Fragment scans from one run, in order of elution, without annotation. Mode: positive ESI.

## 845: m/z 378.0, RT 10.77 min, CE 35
strong (>30%): 310.0

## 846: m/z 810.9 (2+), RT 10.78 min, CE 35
strong (>30%): 679.8 680.5 736.4 737.0 788.1
medium (5-30%): 666.1 722.6 1065.5 1164.5 1165.5

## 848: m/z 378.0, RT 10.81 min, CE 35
strong (>30%): 310.0

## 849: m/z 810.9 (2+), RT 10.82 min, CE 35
strong (>30%): 736.6
medium (5-30%): 666.1 679.8 680.5 722.4 788.1 793.8 1164.5 1165.6 1221.5

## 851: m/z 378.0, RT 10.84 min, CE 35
strong (>30%): 310.0

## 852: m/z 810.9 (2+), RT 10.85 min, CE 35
strong (>30%): 679.9 736.6
medium (5-30%): 666.1 680.5 722.4 788.1 793.2 1065.5 1164.5 1165.6

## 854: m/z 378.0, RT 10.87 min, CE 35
strong (>30%): 310.0

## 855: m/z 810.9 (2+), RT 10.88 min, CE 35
strong (>30%): 679.9 736.6
medium (5-30%): 666.1 680.5 722.6 787.9 788.5 1065.5 1164.5 1165.6

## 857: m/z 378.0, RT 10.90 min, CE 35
strong (>30%): 310.0

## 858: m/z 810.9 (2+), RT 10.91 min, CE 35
strong (>30%): 680.1 736.6
medium (5-30%): 666.1 722.6 788.1 793.3 1065.5 1164.5 1165.6 1221.6

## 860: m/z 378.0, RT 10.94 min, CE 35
strong (>30%): 310.0

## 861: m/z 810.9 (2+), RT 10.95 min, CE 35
strong (>30%): 680.1 736.6
medium (5-30%): 666.1 722.7 737.5 788.1 1065.5 1164.5 1165.5 1221.6

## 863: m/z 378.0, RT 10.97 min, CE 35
strong (>30%): 310.0

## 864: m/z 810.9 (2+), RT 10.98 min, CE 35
strong (>30%): 680.1 736.6
medium (5-30%): 666.0 722.4 723.1 787.9 788.5 793.2 1164.5 1165.6

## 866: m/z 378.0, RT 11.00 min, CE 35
strong (>30%): 309.9

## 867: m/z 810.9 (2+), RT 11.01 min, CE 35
strong (>30%): 680.1 736.6
medium (5-30%): 666.2 722.7 737.4 787.9 788.5 793.6 1164.5 1165.5

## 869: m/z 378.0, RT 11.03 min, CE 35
strong (>30%): 310.0

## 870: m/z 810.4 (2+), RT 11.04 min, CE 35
strong (>30%): 680.1 736.6
medium (5-30%): 666.1 722.7 737.5 788.1 1065.5 1164.5 1165.5 1221.6

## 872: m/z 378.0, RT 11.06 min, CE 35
strong (>30%): 310.0

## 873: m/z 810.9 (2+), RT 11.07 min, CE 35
strong (>30%): 679.8 736.6
medium (5-30%): 666.1 680.5 722.4 788.1 793.5 1065.5 1164.5 1165.5

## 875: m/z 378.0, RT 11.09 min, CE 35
strong (>30%): 310.0

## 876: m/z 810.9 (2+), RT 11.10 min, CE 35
strong (>30%): 680.1 736.6
medium (5-30%): 665.8 737.5 787.9 788.6 793.3 1065.5 1164.6 1165.6

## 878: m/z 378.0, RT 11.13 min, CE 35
strong (>30%): 310.0

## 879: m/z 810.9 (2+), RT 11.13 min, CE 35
strong (>30%): 679.8 680.5 736.4 737.0
medium (5-30%): 665.8 722.5 788.1 1164.5 1165.6 1221.5

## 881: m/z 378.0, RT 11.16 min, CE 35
strong (>30%): 309.9

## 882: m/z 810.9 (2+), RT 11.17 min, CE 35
strong (>30%): 680.1 736.7
medium (5-30%): 665.9 722.6 788.1 793.6 1065.4 1164.5 1165.5 1221.6

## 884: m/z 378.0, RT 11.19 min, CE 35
strong (>30%): 310.0

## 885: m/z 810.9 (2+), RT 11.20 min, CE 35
strong (>30%): 680.1 736.6
medium (5-30%): 666.1 722.6 787.9 788.5 793.2 1065.5 1164.5 1165.5

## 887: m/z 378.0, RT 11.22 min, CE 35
strong (>30%): 310.0

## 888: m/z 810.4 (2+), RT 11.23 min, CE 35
strong (>30%): 679.8 680.5 736.3 737.0
medium (5-30%): 666.1 722.6 788.1 1164.5 1165.6 1221.6

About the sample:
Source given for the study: Eucommia ulmoides
Mass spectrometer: LTQ-FT (Thermo Fisher Scientific)
Sample: isolate: KDRI2022_SE33_EU0001; organism: Eucommia ulmoides; tissue: leaf
Data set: Eucommia ulmoides leaf metabolite analysis
